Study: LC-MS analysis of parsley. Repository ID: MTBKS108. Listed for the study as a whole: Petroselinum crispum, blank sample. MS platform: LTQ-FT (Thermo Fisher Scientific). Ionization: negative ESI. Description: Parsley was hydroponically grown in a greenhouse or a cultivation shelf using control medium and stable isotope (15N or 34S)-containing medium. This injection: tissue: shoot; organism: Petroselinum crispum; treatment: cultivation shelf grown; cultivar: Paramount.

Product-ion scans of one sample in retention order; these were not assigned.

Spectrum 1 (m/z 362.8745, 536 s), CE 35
210.960 (5), 226.872 (5), 269.250 (4), 316.966 (77), 318.744 (4), 345.008 (100)

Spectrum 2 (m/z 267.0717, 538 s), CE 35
160.954 (10), 221.022 (100), 222.881 (12), 234.036 (6), 237.296 (3), 248.991 (9)

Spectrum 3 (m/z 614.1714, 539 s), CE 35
308.041 (39), 417.931 (12), 523.802 (6), 527.148 (6), 568.162 (82), 569.707 (35), 591.576 (31), 593.714 (19), 599.890 (100), 605.405 (98)

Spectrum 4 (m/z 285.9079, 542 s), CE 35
239.088 (3), 239.968 (100), 256.931 (4)

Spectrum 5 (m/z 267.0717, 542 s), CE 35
160.898 (5), 195.196 (5), 221.015 (100), 222.934 (6)

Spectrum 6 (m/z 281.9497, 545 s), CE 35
235.883 (100)

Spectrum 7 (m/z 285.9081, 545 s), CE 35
239.912 (100)

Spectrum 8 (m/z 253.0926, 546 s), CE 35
162.904 (10), 207.026 (100), 208.873 (7), 225.139 (4)

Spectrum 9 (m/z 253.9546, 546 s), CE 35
118.903 (10), 164.014 (5), 165.177 (12), 191.178 (5), 207.908 (67), 209.094 (13), 215.926 (14), 224.124 (24), 225.114 (8), 226.107 (21), 233.196 (13), 235.927 (100)

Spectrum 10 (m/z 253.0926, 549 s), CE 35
162.804 (7), 179.118 (5), 207.070 (100), 208.977 (20), 216.990 (3), 234.943 (5)

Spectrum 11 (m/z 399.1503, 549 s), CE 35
312.149 (6), 324.817 (3), 336.914 (4), 353.178 (100), 381.079 (6)

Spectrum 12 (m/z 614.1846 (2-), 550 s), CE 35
306.075 (32), 467.909 (40), 524.825 (100), 525.517 (27), 530.354 (43), 552.785 (42), 567.909 (40), 568.876 (66), 570.202 (33), 596.088 (27), 596.794 (22)

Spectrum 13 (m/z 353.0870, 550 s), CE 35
131.033 (3), 163.032 (5), 218.939 (3), 221.074 (8), 262.891 (100), 265.006 (17), 280.823 (4), 307.113 (56), 308.104 (12), 308.937 (23)

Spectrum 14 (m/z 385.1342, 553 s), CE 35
271.009 (14), 339.110 (100), 340.914 (12), 343.267 (5)

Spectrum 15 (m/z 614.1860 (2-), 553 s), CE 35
286.125 (64), 455.975 (27), 464.077 (27), 479.579 (8), 510.738 (27), 541.216 (43), 546.093 (46), 551.802 (29), 564.036 (15), 567.648 (97), 568.687 (23), 570.551 (23), 586.626 (21), 923.082 (100)

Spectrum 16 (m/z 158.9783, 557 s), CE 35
114.896 (100), 130.903 (5)

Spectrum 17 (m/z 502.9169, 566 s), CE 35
158.993 (4), 272.985 (48), 274.036 (27), 274.985 (28), 386.975 (59), 388.026 (90), 388.967 (100)

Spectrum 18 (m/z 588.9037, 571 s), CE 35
174.975 (3), 459.057 (38), 474.448 (5), 475.104 (16), 514.953 (3), 541.755 (4), 543.018 (100), 560.932 (23), 561.961 (3)

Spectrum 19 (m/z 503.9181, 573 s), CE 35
158.972 (3), 273.046 (29), 274.037 (18), 274.965 (33), 276.047 (6), 387.002 (31), 388.072 (31), 388.984 (100), 389.936 (34)

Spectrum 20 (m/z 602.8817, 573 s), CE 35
458.861 (7), 460.210 (3), 474.902 (8), 489.084 (5), 490.328 (5), 491.049 (20), 557.873 (20), 558.991 (100), 576.680 (25)

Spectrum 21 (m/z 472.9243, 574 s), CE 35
426.970 (100)

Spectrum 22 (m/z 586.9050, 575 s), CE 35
429.077 (6), 450.798 (4), 472.130 (3), 485.090 (11), 486.515 (4), 490.074 (3), 503.119 (16), 512.625 (10), 513.243 (13), 523.062 (6), 540.949 (100), 543.109 (30), 555.162 (5), 558.955 (23), 560.077 (4)

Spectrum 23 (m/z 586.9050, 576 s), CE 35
273.073 (4), 359.108 (4), 441.810 (6), 443.224 (6), 444.175 (5), 474.203 (3), 485.889 (7), 487.009 (3), 500.019 (10), 541.868 (100), 544.032 (5), 555.813 (4), 557.882 (6), 560.094 (7)

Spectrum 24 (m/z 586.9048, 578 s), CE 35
443.117 (10), 474.044 (14), 485.953 (14), 487.124 (9), 504.048 (9), 513.950 (10), 532.960 (7), 541.688 (100), 542.332 (12), 560.044 (16), 560.928 (35)

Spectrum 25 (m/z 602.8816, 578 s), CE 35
373.200 (11), 489.066 (27), 490.146 (11), 528.450 (11), 529.436 (5), 531.184 (6), 556.854 (100), 557.969 (72), 558.907 (7), 560.161 (6), 574.956 (9), 576.441 (9)

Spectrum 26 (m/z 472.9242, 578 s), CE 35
426.981 (100)

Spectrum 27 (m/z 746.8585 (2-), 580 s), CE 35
288.943 (4), 402.835 (8), 404.957 (6), 502.901 (7), 516.886 (23), 517.872 (13), 518.877 (34), 630.842 (25), 631.914 (34), 632.837 (100), 1219.705 (4)

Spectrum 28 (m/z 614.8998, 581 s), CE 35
272.970 (4), 387.079 (15), 499.139 (7), 500.326 (15), 501.046 (100)

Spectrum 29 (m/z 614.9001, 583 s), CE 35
272.969 (6), 387.042 (22), 499.128 (7), 500.239 (20), 500.901 (100), 522.680 (4), 559.047 (6), 587.061 (7)

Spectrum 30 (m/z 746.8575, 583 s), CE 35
288.955 (3), 402.995 (9), 404.017 (4), 404.980 (4), 501.956 (3), 502.997 (4), 516.882 (22), 517.916 (14), 518.960 (31), 630.764 (27), 631.801 (42), 632.789 (100)

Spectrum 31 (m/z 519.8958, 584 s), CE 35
276.078 (13), 289.111 (4), 289.820 (5), 292.077 (16), 392.175 (4), 403.230 (18), 403.982 (61), 404.760 (69), 405.894 (100), 473.773 (4), 475.145 (4), 492.173 (7), 492.912 (6), 501.991 (3)

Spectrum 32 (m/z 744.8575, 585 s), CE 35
403.008 (10), 500.984 (7), 516.864 (40), 630.867 (100)

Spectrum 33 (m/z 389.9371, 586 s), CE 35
272.988 (29), 273.989 (61), 274.996 (100), 275.963 (67), 345.918 (7)

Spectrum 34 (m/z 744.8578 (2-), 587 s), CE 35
402.964 (8), 500.849 (5), 516.874 (41), 630.844 (100)

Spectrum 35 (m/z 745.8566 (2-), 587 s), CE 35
288.995 (3), 402.916 (11), 403.997 (8), 502.041 (6), 516.888 (32), 517.944 (39), 630.236 (4), 631.025 (47), 631.930 (100), 1217.627 (5)

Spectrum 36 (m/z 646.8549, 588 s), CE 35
288.986 (7), 402.848 (7), 418.981 (11), 517.024 (3), 532.907 (100), 573.062 (4)

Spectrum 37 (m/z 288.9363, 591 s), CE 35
158.991 (8), 174.916 (100), 244.942 (24)

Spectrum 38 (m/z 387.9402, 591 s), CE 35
272.985 (88), 273.957 (100)

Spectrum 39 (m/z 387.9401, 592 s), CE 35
272.980 (100), 273.969 (67)

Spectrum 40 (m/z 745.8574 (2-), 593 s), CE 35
288.934 (3), 402.965 (9), 403.979 (7), 500.826 (3), 516.889 (30), 517.914 (34), 630.924 (50), 631.903 (100)

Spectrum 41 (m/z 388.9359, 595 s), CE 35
272.975 (60), 274.057 (34), 274.968 (100)

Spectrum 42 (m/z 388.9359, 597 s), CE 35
272.974 (63), 273.983 (38), 274.976 (100)

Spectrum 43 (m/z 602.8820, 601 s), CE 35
445.311 (16), 447.091 (13), 458.055 (34), 459.118 (15), 488.119 (27), 489.054 (26), 500.822 (15), 504.241 (11), 518.151 (9), 529.934 (54), 534.357 (18), 556.945 (100), 559.036 (31), 574.908 (23), 585.878 (11), 593.268 (32)

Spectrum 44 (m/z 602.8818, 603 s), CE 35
472.118 (9), 486.972 (6), 489.127 (12), 507.379 (6), 529.258 (28), 547.875 (21), 556.838 (100), 558.071 (7), 559.133 (29), 574.919 (60), 580.301 (11), 584.985 (55)

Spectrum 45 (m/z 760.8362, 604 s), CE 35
403.001 (5), 516.927 (12), 532.823 (23), 646.812 (100)

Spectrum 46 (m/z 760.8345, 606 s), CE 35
402.956 (5), 418.893 (4), 516.921 (9), 532.780 (21), 646.765 (100)

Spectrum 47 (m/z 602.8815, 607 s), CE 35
458.865 (5), 491.069 (11), 557.899 (9), 559.002 (100), 560.922 (4), 576.763 (14)

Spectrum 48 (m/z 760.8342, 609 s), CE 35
403.008 (5), 419.048 (6), 516.815 (5), 517.957 (6), 518.881 (9), 532.825 (20), 533.814 (9), 534.894 (18), 646.838 (46), 647.906 (53), 648.904 (100)

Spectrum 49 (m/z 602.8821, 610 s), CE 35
420.428 (3), 459.073 (3), 489.020 (3), 489.856 (7), 518.202 (3), 556.755 (10), 557.899 (100), 558.985 (4), 575.798 (6), 576.787 (3)

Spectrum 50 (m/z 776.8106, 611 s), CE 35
418.949 (6), 532.952 (14), 548.803 (17), 646.688 (3), 661.006 (3), 662.839 (100), 702.901 (5)

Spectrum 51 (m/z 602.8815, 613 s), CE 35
359.004 (6), 485.979 (3), 489.172 (7), 491.034 (3), 519.137 (3), 520.012 (5), 529.898 (7), 556.868 (19), 557.903 (100), 558.930 (10), 559.939 (4), 575.252 (3), 576.084 (7), 576.943 (13)

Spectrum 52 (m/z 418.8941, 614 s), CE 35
272.973 (17), 274.038 (3), 288.952 (27), 305.008 (100)

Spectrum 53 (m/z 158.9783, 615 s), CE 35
114.871 (100), 130.885 (7)

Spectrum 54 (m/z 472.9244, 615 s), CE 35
426.993 (100)

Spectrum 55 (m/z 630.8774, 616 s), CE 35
272.994 (3), 288.992 (5), 402.863 (15), 404.044 (11), 405.022 (7), 516.798 (42), 517.890 (71), 518.870 (100), 587.005 (7), 589.010 (7)

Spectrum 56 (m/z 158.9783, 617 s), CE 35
114.899 (100), 130.952 (6)

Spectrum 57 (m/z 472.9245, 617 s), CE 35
405.035 (3), 427.045 (100), 428.940 (3)

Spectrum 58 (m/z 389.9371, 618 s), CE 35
174.980 (4), 273.165 (28), 274.016 (73), 274.979 (100), 276.003 (92), 299.920 (9), 302.017 (12), 317.984 (3), 327.934 (6), 345.896 (80)

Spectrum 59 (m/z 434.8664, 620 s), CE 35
289.036 (100), 290.112 (8), 304.981 (46), 389.096 (4)

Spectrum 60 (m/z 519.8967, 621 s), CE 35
174.787 (3), 274.956 (3), 290.205 (7), 291.176 (6), 292.112 (3), 305.014 (15), 403.868 (41), 404.997 (38), 405.887 (100), 429.945 (9), 446.019 (5), 446.954 (6), 458.005 (7), 473.954 (15), 475.021 (40)
